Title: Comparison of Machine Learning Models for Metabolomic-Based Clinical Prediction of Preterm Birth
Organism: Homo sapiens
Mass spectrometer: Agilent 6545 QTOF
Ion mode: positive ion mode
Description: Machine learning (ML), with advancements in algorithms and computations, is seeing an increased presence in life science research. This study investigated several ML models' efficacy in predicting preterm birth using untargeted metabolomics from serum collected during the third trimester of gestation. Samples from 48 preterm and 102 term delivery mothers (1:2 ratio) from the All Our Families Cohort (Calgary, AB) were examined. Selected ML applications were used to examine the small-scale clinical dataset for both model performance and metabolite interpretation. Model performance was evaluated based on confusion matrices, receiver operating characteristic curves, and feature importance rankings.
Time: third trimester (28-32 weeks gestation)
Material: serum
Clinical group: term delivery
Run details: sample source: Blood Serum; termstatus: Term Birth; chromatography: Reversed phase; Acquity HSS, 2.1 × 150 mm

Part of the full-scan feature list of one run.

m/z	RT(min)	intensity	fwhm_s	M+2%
341.159	12.50	1.1e3	7	-
353.265	12.50	8.0e2	3	-
539.367	12.50	7.9e2	4	-
437.192	12.50	1.8e3	8	-
461.322	12.50	1.0e3	4	-
579.359	12.50	9.0e2	3	-
325.210	12.50	8.1e2	4	-
407.149	12.50	7.9e2	7	-
393.197	12.50	7.9e2	4	-
487.338	12.51	3.1e3	6	-
541.383	12.51	8.6e2	6	-
531.362	12.51	3.1e3	3	-
553.343	12.51	1.0e3	3	-
517.384	12.51	9.2e2	6	-
640.343	12.52	1.2e3	3	-
635.483	12.52	9.2e2	4	-
381.203	12.55	2.1e3	4	39
488.340	12.56	8.4e2	7	-
477.353	12.57	1.3e3	3	-
548.611	12.57	1.0e3	12	-
141.983	12.58	8.6e2	11	-
186.980	12.59	3.7e3	19	-
145.954	12.60	2.4e3	12	-
85.941	12.60	1.2e3	11	-
140.995	12.61	1.9e3	18	-
139.988	12.61	1.7e3	24	-
114.956	12.61	1.1e3	14	-
536.611	12.61	1.1e3	13	-
99.968	12.62	2.7e3	20	-
100.956	12.63	2.0e3	19	-
101.964	12.63	1.2e3	11	-
243.883	12.65	1.6e3	11	-
284.910	12.65	1.0e3	10	-
142.991	12.67	8.4e2	14	-
460.267	12.70	1.2e3	24	-
487.338	12.73	1.3e3	3	-
303.153	12.73	1.3e3	8	-
561.411	12.74	2.2e3	6	-
296.293	12.75	1.1e3	5	-
409.327	12.76	8.8e2	3	-
535.323	12.78	4.1e3	3	-
491.309	12.78	1.1e3	5	-
530.367	12.78	7.7e2	3	-
558.398	12.78	2.1e3	3	-
502.387	12.84	1.4e3	4	-
469.387	12.90	4.6e3	4	-
514.445	12.90	2.2e3	3	-
521.418	12.91	2.0e3	6	-
584.486	12.94	9.7e2	5	-
559.129	12.95	7.8e2	2	-
541.384	12.97	2.3e3	4	-
605.375	12.97	1.6e3	3	-
535.333	12.97	1.3e3	6	-
613.366	12.97	7.7e2	6	-
591.385	12.97	3.6e3	6	-
559.393	12.97	3.3e3	4	-
543.399	12.97	1.5e3	5	-
519.306	12.97	1.2e3	3	-
613.441	12.97	1.2e3	6	-
107.966	12.97	1.1e3	36	-
535.395	12.97	1.1e3	6	-
581.375	12.97	8.4e2	3	-
493.379	12.97	8.0e2	3	-
489.353	12.98	3.7e3	4	-
511.335	12.98	1.6e3	4	-
516.371	12.98	1.3e3	5	-
575.282	12.98	7.8e2	8	-
607.390	12.98	5.6e3	3	7
90.976	12.98	2.9e3	5	-
537.350	12.98	1.9e3	4	-
633.467	12.98	1.1e3	5	-
449.140	12.98	8.6e2	5	-
140.068	12.99	2.1e3	7	-
493.325	12.99	1.8e3	5	-
586.502	12.99	1.0e3	5	-
675.377	12.99	9.8e2	4	-
281.247	12.99	8.2e2	3	-
515.369	12.99	4.8e3	4	-
437.192	12.99	1.7e3	8	-
243.941	12.99	1.4e3	37	-
158.963	13.00	2.8e3	8	-
491.308	13.00	7.5e2	5	-
226.951	13.00	5.1e3	7	-
539.367	13.00	1.2e3	5	-
517.383	13.00	1.0e3	7	-
461.285	13.04	7.8e2	3	-
395.219	13.05	5.6e3	9	32
406.328	13.06	3.9e3	8	-
98.961	13.08	2.3e3	4	-
90.507	13.08	1.5e3	5	-
143.959	13.08	3.0e3	4	-
469.387	13.08	1.1e3	5	-
184.985	13.09	5.0e3	4	-
99.968	13.09	1.2e3	4	-
514.444	13.09	1.2e3	4	-
489.353	13.12	1.4e3	4	-
639.455	13.12	1.3e3	4	-
617.473	13.13	2.7e3	4	17
615.457	13.13	2.6e3	4	-
90.976	13.13	1.5e3	5	-
535.333	13.13	1.4e3	4	-
541.384	13.13	8.9e2	4	-
637.439	13.13	8.8e2	4	-
535.395	13.13	4.7e3	3	-
140.068	13.13	1.9e3	6	-
557.378	13.13	1.8e3	3	-
493.324	13.13	1.0e3	3	-
613.442	13.14	8.4e2	4	-
611.424	13.14	8.3e2	4	-
607.391	13.14	3.7e3	3	-
589.442	13.14	2.1e3	4	17
463.374	13.14	1.2e3	4	-
558.470	13.15	1.1e3	4	-
407.169	13.17	9.5e2	8	-
339.181	13.18	2.0e3	8	-
341.177	13.19	7.6e2	9	-
517.384	13.20	1.6e3	9	-
294.937	13.25	7.9e2	84	-
122.096	13.31	9.9e2	105	-
460.267	13.33	1.3e3	37	-
409.234	13.33	9.7e2	5	-
409.234	13.49	1.3e3	4	-
430.912	13.51	7.9e2	85	-
103.955	13.68	4.5e3	95	-
483.306	13.69	1.2e3	3	-
105.953	13.72	1.8e3	92	-
365.134	13.87	1.4e3	84	-
639.455	14.10	9.2e2	4	-
341.197	14.10	8.9e2	4	-
519.400	14.10	5.9e3	3	-
542.476	14.10	2.0e3	4	-
640.549	14.10	1.3e3	4	-
382.223	14.10	1.1e3	5	-
494.564	14.14	1.0e3	90	-
441.403	14.22	1.4e3	5	-
418.327	14.22	1.9e3	6	-
396.346	14.22	1.4e3	6	-
413.264	14.43	1.0e3	5	-
306.893	14.45	7.9e2	25	-
393.296	14.49	1.7e3	4	-
629.232	14.57	8.7e2	4	-
607.250	14.58	7.8e2	5	-
584.261	14.59	2.6e3	7	-
299.138	14.59	2.0e3	6	-
284.114	14.59	8.1e2	4	-
641.188	14.61	1.1e3	6	-
84.945	14.69	2.2e3	18	-
188.978	14.70	2.0e3	16	-
338.341	14.70	3.1e3	7	-
187.982	14.70	1.3e3	16	-
125.972	14.70	1.1e3	18	-
144.962	14.72	8.3e2	16	-
74.937	14.72	7.9e2	13	-
252.972	14.72	1.3e3	18	-
147.952	14.73	1.1e3	17	-
141.983	14.73	2.8e3	16	-
71.990	14.73	1.3e3	9	-
116.971	14.73	7.7e2	18	-
138.980	14.74	2.1e3	9	-
128.962	14.74	1.7e3	17	-
86.941	14.74	9.6e2	16	-
92.503	14.75	1.6e3	11	-
102.954	14.75	1.2e3	16	-
162.944	14.75	1.1e3	11	-
124.964	14.75	3.5e3	10	-
142.991	14.75	3.3e3	17	-
91.008	14.75	2.5e3	10	-
116.952	14.75	2.2e3	13	-
87.936	14.75	2.1e3	13	-
92.005	14.75	1.5e3	9	-
111.020	14.75	1.3e3	12	-
75.945	14.75	9.8e2	12	-
70.495	14.75	9.3e2	9	-
296.293	14.75	7.7e2	12	-
85.941	14.76	5.1e3	15	-
115.963	14.76	4.8e3	14	-
203.970	14.76	4.5e3	11	11
101.964	14.76	4.3e3	19	-
160.949	14.76	2.6e3	11	-
245.879	14.76	2.5e3	14	-
117.959	14.76	2.2e3	13	-
78.999	14.76	1.6e3	8	-
57.934	14.76	1.3e3	13	-
113.947	14.76	1.1e3	12	-
126.967	14.77	4.2e3	16	-
286.905	14.77	1.9e3	14	-
284.910	14.77	4.4e3	14	-
165.990	14.77	8.0e2	10	-
614.533	14.84	2.3e3	17	-
299.257	14.84	1.8e3	6	-
597.506	14.84	9.7e2	12	-
317.268	14.85	3.7e3	8	-
263.236	14.85	9.6e2	8	-
369.350	14.85	8.9e2	17	-
619.489	14.85	5.7e3	11	7
655.424	14.94	1.6e3	19	-
653.427	14.96	4.2e3	13	-
118.122	15.05	1.2e3	1	-
216.922	15.05	8.1e2	1	-
226.951	15.06	1.7e3	2	-
90.507	15.08	3.3e3	1	-
619.489	15.08	2.5e3	1	-
122.053	15.10	3.2e3	32	-
122.053	17.15	4.1e3	85	-
